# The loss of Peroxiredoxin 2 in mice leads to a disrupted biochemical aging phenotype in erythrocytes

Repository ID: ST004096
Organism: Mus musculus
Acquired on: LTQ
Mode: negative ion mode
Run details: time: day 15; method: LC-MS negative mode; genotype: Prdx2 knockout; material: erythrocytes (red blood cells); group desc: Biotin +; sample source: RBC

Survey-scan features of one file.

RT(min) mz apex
5.18 288.2 3.7e3
5.18 860.5 2.6e3
5.18 748.4 2.4e3
5.18 393.8 2.0e3
5.18 276.3 1.5e3
5.18 929.8 1.4e3
5.18 480.3 1.4e3
5.18 492.2 1.3e3
5.18 509.4 1.2e3
5.18 821.5 1.2e3
5.19 355.3 1.1e4
5.19 122.4 1.1e4
5.19 305.2 1.0e4
5.19 268.4 5.0e3
5.19 486.4 2.9e3
5.19 170.3 2.6e3
5.19 534.5 1.7e3
5.19 491.4 1.5e3
5.19 110.2 1.4e3
5.19 366.1 1.2e3
5.19 626.6 1.1e3
5.19 597.3 9.4e2
5.20 147.1 4.8e3
5.20 132.2 4.0e3
5.20 457.2 3.1e3
5.20 640.3 2.2e3
5.20 450.4 2.2e3
5.20 481.4 1.5e3
5.20 581.0 1.3e3
5.21 221.4 8.0e3
5.21 344.7 8.0e3
5.21 463.2 7.1e3
5.21 459.0 3.5e3
5.21 513.5 3.1e3
5.21 126.1 2.9e3
5.21 128.2 2.8e3
5.21 770.0 2.3e3
5.21 658.5 2.2e3
5.21 202.3 1.9e3
5.21 565.3 1.4e3
5.21 555.1 1.1e3
5.21 399.2 1.2e4
5.21 220.3 5.1e3
5.21 212.2 4.2e3
5.21 321.4 4.2e3
5.21 424.6 4.0e3
5.21 770.5 3.6e3
5.21 449.2 2.8e3
5.21 849.1 1.8e3
5.21 529.2 1.2e3
5.21 774.3 1.1e3
5.22 385.0 1.3e4
5.22 311.4 7.0e3
5.22 264.3 6.7e3
5.22 476.5 6.6e3
5.22 363.5 4.9e3
5.22 448.3 4.6e3
5.22 428.3 4.0e3
5.22 378.0 3.3e3
5.22 232.1 2.8e3
5.22 302.3 2.7e3
5.22 778.5 2.4e3
5.22 499.4 2.1e3
5.22 831.0 1.4e3
5.22 557.3 1.4e3
5.22 735.3 1.3e3
5.22 260.2 1.3e3
5.23 392.4 4.5e3
5.23 663.8 2.7e3
5.23 730.4 2.5e3
5.23 100.2 2.4e3
5.23 196.1 1.9e3
5.23 450.8 1.9e3
5.23 685.3 1.8e3
5.23 740.3 1.8e3
5.23 766.5 1.7e3
5.24 235.2 1.2e4
5.24 569.1 8.2e3
5.24 644.1 8.0e3
5.24 323.3 7.8e3
5.24 314.4 7.6e3
5.24 369.4 7.5e3
5.24 134.3 6.8e3
5.24 525.5 4.5e3
5.24 370.4 4.2e3
5.24 719.7 3.3e3
5.24 566.6 2.3e3
5.24 520.2 2.2e3
5.24 656.3 1.7e3
5.24 660.4 1.6e3
5.24 522.4 1.5e3
5.24 553.3 1.0e3
5.24 371.3 5.6e3
5.24 508.4 5.6e3
5.24 438.4 5.2e3
5.24 282.4 4.3e3
5.24 511.4 3.8e3
5.24 654.2 3.7e3
5.24 510.4 3.1e3
5.24 422.0 3.0e3
